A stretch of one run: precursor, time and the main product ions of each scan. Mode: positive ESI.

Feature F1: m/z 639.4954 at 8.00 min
639.4976|100.00
303.3204|16.52
307.2639|15.89
95.0861|15.20
81.0705|12.68
57.0706|10.11
60.0451|9.37
67.0547|9.28
69.0703|7.64
109.1015|7.44
337.2686|6.01
323.3321|5.05

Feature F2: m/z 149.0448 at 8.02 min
91.0578|100.00
121.0285|76.18
73.0472|52.88
149.0444|33.12
93.0372|28.02
82.9741|26.74

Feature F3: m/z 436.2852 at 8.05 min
74.0970|100.00
189.0417|24.65
363.1962|20.53
175.0261|17.35
131.0001|13.07
57.0706|12.79
161.0110|10.58
303.3328|8.32
281.2453|7.63
356.2835|7.37
187.0257|5.93
96.0787|5.51
191.0212|5.30
116.9848|5.07
136.9740|5.00
173.0119|4.68
147.8566|3.61

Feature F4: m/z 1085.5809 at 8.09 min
383.1832|100.00
385.1781|58.94
142.9384|13.38
745.3734|10.13
747.3607|4.34
384.1863|4.06

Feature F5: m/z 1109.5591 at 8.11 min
385.1778|100.00
747.3662|27.00
386.1808|11.24
383.1831|11.09
387.1805|6.28
749.3663|6.24
384.1857|4.18
748.3631|3.47
371.1611|2.63
142.9386|2.22

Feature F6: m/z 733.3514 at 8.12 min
385.1780|100.00
371.1623|94.48
733.3528|15.72
220.7693|3.47
383.1814|3.16
385.2366|2.58

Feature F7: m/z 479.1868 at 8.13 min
451.1654|100.00
246.0910|75.83
232.0754|65.23
191.0367|52.39
456.1712|50.44
286.9877|48.49
433.1548|48.22
260.1067|46.02
274.1226|45.00
474.1813|44.14
116.9721|42.24
131.0000|33.86
194.0234|31.47
325.0402|30.54
207.0311|30.08
311.0241|26.56
208.0392|26.39
395.1180|26.32

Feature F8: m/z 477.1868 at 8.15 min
431.1548|100.00
449.1651|60.94
411.1284|53.42
454.1706|36.08
409.1121|19.68
413.1445|17.16
391.1014|8.28
91.0547|8.04
189.0417|7.31
383.0961|5.78
436.1593|5.66
472.1846|5.22
393.1178|5.04
395.1377|4.93
309.1295|4.61
178.9782|4.34
131.0856|4.27
369.0828|4.10

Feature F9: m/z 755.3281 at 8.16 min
693.3817|100.00
675.3682|62.65
595.4182|22.12
399.8873|6.07
749.1843|5.69
56.0002|5.06
308.3749|4.93
279.2302|4.75

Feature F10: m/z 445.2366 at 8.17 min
417.2151|100.00
440.2325|17.68
226.2527|11.57
385.1765|5.90
91.0577|5.80
399.2049|5.74
359.0259|4.75
415.1979|4.03
167.0548|3.29
397.1885|3.09
73.0474|2.80
422.2205|2.02

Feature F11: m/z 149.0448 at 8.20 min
91.0579|100.00
149.0446|60.80
93.0364|52.00
73.0471|50.95
121.0281|42.84
75.0266|29.66
117.0050|14.46

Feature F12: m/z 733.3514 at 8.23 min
385.1779|100.00
371.1622|97.02
733.3491|20.13
148.9017|5.60
67.0906|5.48
473.3664|5.36
214.9609|5.32
87.0744|5.18

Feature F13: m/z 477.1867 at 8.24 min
431.1544|100.00
449.1653|68.41
411.1278|62.89
454.1703|36.23
409.1125|25.07
413.1433|20.12
391.1002|9.23
91.0549|9.02
383.0966|7.39
389.0963|6.84
393.1146|6.51
309.1299|6.09
131.0854|5.66
472.1797|5.47
355.0647|5.44
395.1355|5.31
369.0804|4.78
203.0522|4.69

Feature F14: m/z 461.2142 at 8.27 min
415.1820|100.00
433.1928|87.70
397.1714|10.94
379.1599|9.77
451.2015|6.33
219.0753|5.51
277.0054|4.04
438.1978|2.05

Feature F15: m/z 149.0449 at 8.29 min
91.0580|100.00
149.0446|64.65
73.0473|50.56
93.0368|48.75
121.0286|42.94
75.0267|36.93
93.0703|27.21
121.9666|12.85
62.9305|11.17
121.0383|10.93

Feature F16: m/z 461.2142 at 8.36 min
415.1821|100.00
433.1928|83.45
218.9357|18.77
397.1726|13.77
379.1593|9.32
218.9084|8.17
451.1994|7.76
251.7508|4.71
386.1071|4.64
261.9336|4.55

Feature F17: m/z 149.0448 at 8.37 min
91.0579|100.00
149.0446|68.68
73.0473|53.00
93.0369|47.90
121.0281|41.20
75.0267|28.92
115.9704|21.01
131.9744|14.91

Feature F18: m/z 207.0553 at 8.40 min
203.9383|100.00
185.9271|19.06
68.9321|5.72
58.5493|5.51

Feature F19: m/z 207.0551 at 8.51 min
203.9380|100.00
185.9277|19.65
154.0281|9.75
186.9341|5.27
195.0578|3.54
54.9409|3.41
56.9433|3.22
192.0634|3.09

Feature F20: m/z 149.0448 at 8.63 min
91.0578|100.00
149.0446|54.81
73.0473|45.14
121.0284|32.75
93.0369|32.45
75.0265|24.65
115.9701|22.60
93.0703|13.57
116.9659|12.27
65.0391|11.61
121.0382|9.02

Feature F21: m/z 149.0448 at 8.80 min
91.0579|100.00
149.0446|73.93
93.0371|51.95
73.0475|46.78
75.0267|36.65
115.9697|29.88
121.0283|27.78
116.9661|21.11
143.9267|11.85
55.0026|9.98
107.9055|8.55
133.0264|8.50

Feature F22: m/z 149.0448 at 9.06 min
91.0579|100.00
73.0473|65.43
93.0373|57.37
149.0441|56.59
121.0286|37.52
75.0267|29.54
115.9701|17.42
116.9661|16.36
65.0394|13.23
111.0433|10.61
138.9854|10.39
69.9849|10.15
74.9813|8.67

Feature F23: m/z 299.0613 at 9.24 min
299.0611|100.00
285.0282|34.11
283.0274|18.35
268.9977|14.34
91.0576|9.34
220.8239|9.12
73.0473|9.05
220.8488|6.28
125.1382|3.54

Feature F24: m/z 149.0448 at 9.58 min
91.0578|100.00
149.0446|59.08
93.0369|49.07
73.0474|39.11
121.0285|28.61
75.0265|24.74
65.0392|10.41
138.9871|10.25
121.0647|9.94
116.9658|9.45
131.0323|8.96
115.9698|8.41

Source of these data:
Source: Streptomyces sp.
Instrument: Q Exactive HF
Data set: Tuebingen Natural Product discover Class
